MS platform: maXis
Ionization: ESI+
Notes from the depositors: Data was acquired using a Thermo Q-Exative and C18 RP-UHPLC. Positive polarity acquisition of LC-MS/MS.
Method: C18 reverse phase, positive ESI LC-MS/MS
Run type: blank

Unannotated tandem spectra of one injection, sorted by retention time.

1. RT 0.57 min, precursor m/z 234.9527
strong (>30%): 234.9525
medium (5-30%): 198.9316 218.9349 216.9400 203.0806 132.9110 208.9256 202.0826 168.9268 95.0493 158.9728 169.1670 120.9566 203.9394 212.9401 189.9438 200.9340 204.0997 209.1201 96.0247 147.0320 168.9814 184.9677 57.9491 213.9281 185.9377 201.9285 105.0335

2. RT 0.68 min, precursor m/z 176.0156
strong (>30%): 156.9642 138.9534 120.9568 158.9692 125.0024 134.9446 100.9584 172.9686 143.9890 78.9870 96.9953 123.9660 140.9533
medium (5-30%): 121.9468 168.9731 136.1180 162.9830 153.9722 134.9816 116.9790 130.0639 75.0533 122.9496 152.9512 171.9761 90.9072 92.9025 154.9877

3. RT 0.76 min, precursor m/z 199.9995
strong (>30%): 174.9849 138.9638 156.9764 158.9720 176.9804
medium (5-30%): 120.9561 122.9542 140.9628 134.9430 157.9749 194.9939 166.9691 192.9842 184.9821 175.0425 174.0314 157.0014 104.9643 152.9503 175.9753 140.9794 124.9463 168.9611 188.9752 101.9516 117.9346 125.0085 156.1035

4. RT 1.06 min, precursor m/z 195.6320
strong (>30%): 174.9846 156.9743 138.9650
medium (5-30%): 120.9542 192.9914 170.9608 116.9340 118.9210 117.0080 140.9668 140.9163 145.0236 97.9963 176.9894 135.0483 180.9379 156.8941 176.9360 174.8136 113.9639 152.9560 179.0682 167.0148 109.0687 137.0263 191.0796 154.0831 168.9203

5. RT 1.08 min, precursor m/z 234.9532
strong (>30%): 234.9534 216.9411
medium (5-30%): 198.9334 180.9200 174.9939 184.9711 165.9196 204.9296 231.9501 168.9303 202.9538 149.0224 152.9542 208.9216 218.1109 191.9391 198.1511 214.9351 131.0838 178.0758 186.9418 120.9540 150.9701 155.0841 170.9634 202.0739 214.9905 137.0891

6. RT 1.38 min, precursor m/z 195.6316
strong (>30%): 174.9824
medium (5-30%): 120.9555 134.9468 156.9727 138.9614 152.9555 154.9207 176.9384 88.0919 135.0429 157.8815 107.0524 193.9453 181.9633 168.9228 174.8871 135.1201 116.9338 127.0077 132.0825 163.9690 175.9719 186.9309 171.0283 161.8225 175.9956 100.8804 162.0199

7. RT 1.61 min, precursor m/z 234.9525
strong (>30%): 234.9528 216.9387 198.9316
medium (5-30%): 195.9215 163.0279 217.1068 200.9252 97.9963 212.9347 221.9376 117.0941 212.9646 152.9535 193.9509 98.9787 103.0443 168.9224 120.9565 159.0955 176.8961 91.0570 117.0725 141.9708 184.0719 108.0434 211.9345 170.9637 195.9521

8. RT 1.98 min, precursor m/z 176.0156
strong (>30%): 156.9645 106.9939 92.9011 138.9572 157.9625 120.9530 158.9565 150.9676 163.9537
medium (5-30%): 140.9564 148.0870 135.9509 105.0578 121.9526 122.9488 134.9445 116.9756 139.9571 117.0574 152.9648 136.9445 97.9765 155.8996 164.1115 152.9476 118.1461 150.9163 97.0069

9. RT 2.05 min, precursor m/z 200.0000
strong (>30%): 174.9826 156.9738 158.9716 176.9812 120.9548 122.9491 138.9606 84.9644 140.9622
medium (5-30%): 175.9744 96.9365 170.9655 192.9898 148.9544 116.9339 177.9818 136.9448 131.1406 105.0375 125.0350 163.9639 176.9348 106.9942 183.0000 123.9504 117.0682 131.0541 129.9799

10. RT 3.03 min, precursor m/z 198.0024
strong (>30%): 174.9803 138.9556 156.9730 176.9815
medium (5-30%): 158.9731 120.9554 194.9897 107.0539 175.9717 192.9867 136.9461 116.9801 107.0025 174.0732 193.9859 147.0391 150.9603 182.0701 84.9596 122.9587 125.0039 147.9807 161.9617 118.9266 166.9763 165.0730 139.0395 181.8723

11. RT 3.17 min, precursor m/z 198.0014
strong (>30%): 174.9769 156.9666 138.9547 158.9715
medium (5-30%): 176.9824 140.9624 192.9823 84.9633 166.0425 134.9478 168.9161 137.0751 165.9605 120.9566 140.0702 181.0715 194.9924 126.9338 106.9932 135.9416 153.0779 96.9423 103.1210 108.0868 133.1447 138.9856 147.1644 149.0369

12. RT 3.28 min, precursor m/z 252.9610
strong (>30%): 234.9533 198.9361
medium (5-30%): 216.9393 252.9578 99.9900 232.9351 169.9461 194.9489 235.9515 236.9524 231.9805 211.9525 145.9564 233.9102 182.9275 176.9376 200.9468 199.9338 223.9324 133.9694 158.9276 193.9427 168.9240 183.1077 197.9051 152.9493 178.9486 98.9847
